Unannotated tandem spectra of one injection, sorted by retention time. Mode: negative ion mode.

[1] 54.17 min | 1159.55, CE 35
m/z	intensidad
1117.51	999
1099.54	752
967.49	194
1013.47	146
925.45	122
1009.38	92
881.41	77
907.59	75
995.56	64
863.65	61
587.48	54
749.43	46
1027.51	44
719.38	44

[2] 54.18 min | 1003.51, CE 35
m/z	intensidad
944.60	999
888.56	652
840.17	645
963.39	624
690.64	497
459.43	494
945.63	442
981.49	435
639.12	387
943.53	340
825.65	329
914.70	328
893.67	327
841.66	300

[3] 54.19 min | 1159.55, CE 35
m/z	intensidad
1117.51	999
1099.54	679
1118.67	522
1100.63	441
967.41	263
1013.48	159
925.52	134
1009.50	119
968.58	108
1014.41	89
605.52	86
719.46	75
926.43	72
763.56	65

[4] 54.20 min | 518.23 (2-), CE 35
m/z	intensidad
535.35	999
711.44	754
509.59	722
553.39	500
709.42	411
649.45	393
414.36	379
445.31	361
667.49	321
508.74	316
551.39	314
536.52	291
487.26	264
712.50	257

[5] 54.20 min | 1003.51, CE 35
m/z	intensidad
944.34	999
985.91	706
851.02	705
986.99	520
662.50	493
953.73	485
572.60	426
973.41	389
946.52	362
657.44	312
930.17	309
989.33	299
976.42	288
740.65	261

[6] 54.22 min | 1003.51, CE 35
m/z	intensidad
877.09	999
981.59	898
972.80	618
985.01	553
708.15	421
883.15	420
943.12	407
978.89	370
841.49	353
661.59	341
788.07	288
839.64	265
846.26	262
503.25	235

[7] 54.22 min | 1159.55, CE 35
m/z	intensidad
1117.48	999
1099.51	735
967.54	261
925.42	190
1013.47	167
1009.53	121
719.48	67
863.60	61
871.60	53
1027.55	51
587.50	50
995.46	45
749.38	45
763.52	43

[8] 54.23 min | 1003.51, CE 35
m/z	intensidad
986.71	999
968.66	585
780.73	319
945.71	316
853.83	230
924.75	230
800.26	207
972.62	192
935.23	187
860.11	185
982.64	155
952.24	128
880.45	121
759.30	116

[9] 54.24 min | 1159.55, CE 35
m/z	intensidad
1117.56	999
1099.57	622
1118.67	536
1100.62	445
967.44	360
925.44	221
1009.60	199
968.52	194
1013.52	109
907.45	84
719.56	75
926.59	70
763.47	69
1027.73	64

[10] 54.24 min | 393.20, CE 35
m/z	intensidad
263.10	999
329.29	200
375.21	136
295.26	110
293.18	57
313.25	41

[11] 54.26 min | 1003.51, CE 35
m/z	intensidad
981.54	999
985.52	454
983.83	442
959.63	360
944.53	314
941.67	280
953.77	262
675.39	227
661.75	199
868.52	198
963.59	121
799.36	119
841.71	119
583.36	116

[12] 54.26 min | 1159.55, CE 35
m/z	intensidad
1117.59	999
1099.52	774
967.43	277
925.48	162
1013.64	131
1009.51	116
763.56	89
907.43	74
995.54	73
719.43	57
881.43	45
851.35	45
863.35	42
605.44	41

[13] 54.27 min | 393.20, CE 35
m/z	intensidad
263.08	999
329.41	219
375.25	134
295.32	119
293.19	46
313.34	37

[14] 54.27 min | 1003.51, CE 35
m/z	intensidad
987.34	999
956.38	925
924.41	849
989.16	767
955.66	708
935.17	706
778.82	645
967.53	631
982.56	630
960.64	598
942.89	510
539.29	485
944.69	454
775.20	435

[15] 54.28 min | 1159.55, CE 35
m/z	intensidad
1117.53	999
1099.48	843
1118.57	532
1100.52	457
967.49	350
925.42	246
1009.53	204
968.53	167
1013.52	134
926.42	108
763.44	90
907.31	89
1010.55	75
605.42	72

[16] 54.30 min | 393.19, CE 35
m/z	intensidad
263.09	999
329.29	190
295.34	117
375.30	109
293.29	49
313.32	44

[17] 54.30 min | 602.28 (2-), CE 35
m/z	intensidad
1159.61	999
579.23	640
558.33	257
1099.51	63
549.36	56
580.59	42

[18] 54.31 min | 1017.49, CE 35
m/z	intensidad
957.42	999
981.42	830
959.64	648
995.52	600
417.33	558
997.51	517
999.47	370
833.18	336
690.28	329
979.54	321
920.06	303
795.39	295
553.40	291
998.78	286

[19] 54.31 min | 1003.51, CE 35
m/z	intensidad
983.00	999
551.45	707
788.40	655
952.51	267
499.28	259
398.43	247
925.50	221
485.49	216
833.33	216
984.04	189
986.02	184
958.61	168
987.35	111
974.63	95

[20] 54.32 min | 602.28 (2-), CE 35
m/z	intensidad
579.28	999
1159.52	807
558.37	331
1160.69	230
1099.51	62
549.20	48
1100.54	33
559.11	21

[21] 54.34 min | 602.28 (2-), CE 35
m/z	intensidad
1159.59	999
579.24	775
558.37	310
1099.55	70
549.17	38
580.24	37
519.48	23
581.47	21

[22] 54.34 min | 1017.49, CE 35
m/z	intensidad
959.63	999
995.82	668
957.46	661
597.17	352
975.23	319
835.44	316
530.55	265
833.74	255
1000.86	227
825.40	217
979.47	212
767.30	178
995.12	170
337.79	170

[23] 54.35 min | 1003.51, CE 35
m/z	intensidad
987.06	999
763.57	644
996.09	493
915.03	455
664.38	433
974.10	396
989.98	355
551.45	255
783.71	226
985.96	199
930.18	194
969.82	182
779.46	171
988.14	165

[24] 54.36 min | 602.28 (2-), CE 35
m/z	intensidad
579.23	999
1159.54	981
558.43	401
1160.56	297
579.93	121
1099.53	96
549.23	89
1100.69	30

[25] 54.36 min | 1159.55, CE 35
m/z	intensidad
1118.57	999
1100.50	710
1119.57	292
1101.47	273
926.48	249
1010.46	180
968.49	165
1014.58	165
969.41	98
750.57	71
967.58	70
764.51	70
1117.46	56
908.63	56

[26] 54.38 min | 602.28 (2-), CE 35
m/z	intensidad
1159.61	999
579.21	719
558.37	302
549.31	73
1099.54	47
1039.58	27
580.50	23

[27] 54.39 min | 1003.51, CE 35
m/z	intensidad
551.30	999
983.14	436
775.83	417
905.48	352
974.06	338
521.28	292
969.31	285
967.58	267
931.57	250
695.55	250
764.69	247
987.70	229
944.86	211
925.81	201

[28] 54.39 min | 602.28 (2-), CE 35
m/z	intensidad
1159.55	999
579.21	816
558.32	356
1160.61	310
1099.59	107
579.96	88
558.96	84
549.48	84
519.51	36
1100.44	27

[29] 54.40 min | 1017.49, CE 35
m/z	intensidad
999.55	999
981.30	582
835.72	529
980.18	256
533.59	250
987.55	250
485.54	241
902.72	237
959.63	237
995.31	235
1009.12	191
430.96	186
937.42	166
919.93	158

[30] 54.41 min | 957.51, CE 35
m/z	intensidad
939.54	999
631.51	593
541.54	386
749.57	361
895.50	350
453.40	161
811.60	152
613.38	109
473.65	100
793.74	86
767.62	65
925.95	57
661.47	44
587.65	44

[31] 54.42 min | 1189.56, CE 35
m/z	intensidad
1147.64	999
1129.62	543
1043.53	278
967.57	222
881.53	180
1025.67	137
925.60	124
1009.51	95
763.29	65
749.43	61
923.39	44
605.45	43
863.59	41
899.52	40

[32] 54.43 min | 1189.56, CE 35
m/z	intensidad
1147.58	999
1129.56	480
1148.63	445
1130.60	270
967.48	186
1043.52	178
925.46	132
1025.49	124
1044.48	123
1009.58	103
968.54	103
881.57	87
882.57	71
926.42	68

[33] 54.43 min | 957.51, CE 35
m/z	intensidad
939.47	999
541.49	786
895.54	783
749.47	586
631.52	534
473.47	295
613.54	230
453.27	201
793.57	176
811.59	145
913.48	93
767.50	91
938.45	83
569.64	79

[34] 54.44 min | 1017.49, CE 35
m/z	intensidad
983.22	999
605.56	899
1001.17	691
715.35	685
875.73	581
853.35	581
939.90	556
958.64	488
988.28	486
293.47	470
463.42	423
959.40	350
850.12	287
851.04	264

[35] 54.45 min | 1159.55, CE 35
m/z	intensidad
1118.54	999
1100.56	581
1119.67	489
968.47	318
1101.60	301
926.49	169
1010.65	134
996.39	119
1014.60	112
1099.87	109
764.51	100
969.47	85
925.54	75
1009.94	73

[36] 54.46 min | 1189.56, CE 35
m/z	intensidad
1147.66	999
1129.57	650
967.50	276
1043.54	250
925.50	152
1009.49	145
1025.56	139
881.59	132
1061.54	103
763.53	40
749.40	39
1085.47	32
907.17	31
899.46	30

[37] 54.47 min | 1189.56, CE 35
m/z	intensidad
1147.55	999
1148.63	543
1129.57	520
967.45	351
1130.62	324
1043.55	256
1025.50	145
925.48	143
1044.58	135
881.42	101
1009.60	100
968.41	85
719.43	83
1010.53	82

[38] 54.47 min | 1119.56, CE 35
m/z	intensidad
1092.22	999
1083.30	336
1098.30	318
1080.76	302
1106.61	279
1098.92	203
1075.81	195
1096.71	133
595.73	103
1081.54	74
982.38	74
1047.97	65
927.59	65
777.60	59

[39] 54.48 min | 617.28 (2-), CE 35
m/z	intensidad
594.27	999
573.49	137
1129.53	94
1189.54	43
598.84	37
564.36	32
525.65	21

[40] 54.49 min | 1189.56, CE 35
m/z	intensidad
1148.66	999
1130.56	997
1149.61	579
1044.58	419
1148.05	374
968.55	320
1131.55	263
1010.55	199
926.52	175
1026.60	148
764.57	130
925.79	128
720.08	112
1129.75	105

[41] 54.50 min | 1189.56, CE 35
m/z	intensidad
1147.57	999
1129.62	679
967.56	318
1043.60	280
881.54	158
925.58	147
1025.60	124
1009.71	104
763.53	61
605.40	55
1061.53	50
719.39	44
1085.65	40
863.44	38

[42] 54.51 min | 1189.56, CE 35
m/z	intensidad
1147.54	999
1148.52	856
1129.52	669
1130.54	462
967.49	355
1043.39	312
1044.65	224
1025.53	196
925.49	191
881.48	188
1009.43	180
763.33	143
968.54	133
1026.59	120

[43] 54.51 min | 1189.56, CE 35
m/z	intensidad
1148.47	999
1130.47	619
1149.57	352
1131.57	239
1044.58	238
968.55	214
1026.60	186
1010.56	167
926.52	117
1045.56	110
882.64	86
969.51	73
967.51	61
764.53	59

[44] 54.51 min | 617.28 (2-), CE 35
m/z	intensidad
594.22	999
573.43	161
1129.61	55
1189.61	47
598.47	41
564.40	37
601.74	27

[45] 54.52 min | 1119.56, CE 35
m/z	intensidad
1017.76	999
1103.69	687
1093.04	537
1083.16	412
1098.58	277
748.73	277
996.97	256
1104.60	253
512.03	240
874.57	228
1101.30	221
955.38	196
781.43	159
1061.73	148

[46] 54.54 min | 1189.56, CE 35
m/z	intensidad
1148.51	999
1130.65	580
1149.54	310
1044.56	266
1131.55	210
968.51	170
1026.53	160
1010.47	127
882.31	127
1045.51	107
1129.85	99
926.52	76
1027.73	68
969.58	51

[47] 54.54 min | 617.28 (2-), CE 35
m/z	intensidad
594.35	999
564.35	70
573.33	70
1129.59	55
1189.39	34
556.54	30
543.32	29
599.23	26
570.89	22

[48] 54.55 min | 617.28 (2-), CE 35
m/z	intensidad
594.20	999
573.33	128
1129.55	52
564.25	27

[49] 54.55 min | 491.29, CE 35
m/z	intensidad
293.25	999
311.35	532
329.29	311
473.37	179
391.32	147
229.24	65
455.28	22
313.34	22
171.14	20

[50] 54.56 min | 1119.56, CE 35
m/z	intensidad
1104.30	999
1098.25	892
1083.88	884
1101.46	872
1059.53	666
1005.63	665
1092.39	490
1088.15	447
992.89	394
1098.93	379
1060.63	335
962.04	302
1032.47	277
1046.81	249

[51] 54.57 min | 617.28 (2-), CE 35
m/z	intensidad
594.23	999
573.32	101
1129.50	60
564.28	24
1189.66	21

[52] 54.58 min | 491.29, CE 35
m/z	intensidad
293.26	999
311.27	528
329.36	354
391.28	182
473.38	144
229.25	76
313.39	26
373.22	24
249.30	20

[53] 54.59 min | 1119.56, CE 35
m/z	intensidad
1051.39	999
993.99	372
1052.15	327
1076.59	296
617.85	246
1098.69	220
556.54	213
958.54	177
1102.67	176
1061.29	155
1093.14	135
580.23	130
1085.34	91
752.95	83

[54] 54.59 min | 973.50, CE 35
m/z	intensidad
911.65	999
955.49	719
910.38	497
827.58	153
489.43	135
470.89	130
661.53	124
929.53	119
793.29	118
557.39	118
646.53	106
954.25	96
942.92	90
483.58	83

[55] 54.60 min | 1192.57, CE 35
m/z	intensidad
1149.54	999
1131.60	767
1150.58	288
1045.57	265
1011.63	204
969.57	196
1173.83	193
1132.53	151
1027.60	130
927.64	94
968.73	85
883.64	74
926.94	69
951.13	66

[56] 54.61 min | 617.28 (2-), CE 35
m/z	intensidad
594.21	999
573.35	101
1129.56	58
564.06	21

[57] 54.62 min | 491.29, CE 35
m/z	intensidad
293.27	999
311.32	549
329.27	380
391.32	275
473.34	122
229.13	108
313.40	37
373.29	29
211.07	27
171.17	22

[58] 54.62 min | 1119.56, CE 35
m/z	intensidad
1051.41	999
1101.51	352
1086.17	325
1084.74	259
1076.03	227
1060.67	154
1062.03	99
1102.34	89
1022.47	86
975.96	83
850.78	74
512.44	62
958.93	59
942.71	57

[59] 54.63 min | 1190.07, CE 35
m/z	intensidad
1147.55	999
1129.53	716
967.51	367
1043.56	345
1148.63	299
1009.52	250
925.43	194
881.50	188
1025.58	153
763.40	137
1130.48	137
1044.62	96
907.46	73
605.59	67

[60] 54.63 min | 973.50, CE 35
m/z	intensidad
911.57	999
955.51	403
910.42	307
557.38	260
647.51	198
839.49	110
764.07	99
469.74	97
471.46	95
929.70	83
601.35	81
765.64	81
783.58	77
541.51	72

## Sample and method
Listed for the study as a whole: food metagenome, blank sample
Mass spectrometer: LTQ-FT (Thermo Fisher Scientific)
Run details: organism: food metagenome; food: Pork hum
Study: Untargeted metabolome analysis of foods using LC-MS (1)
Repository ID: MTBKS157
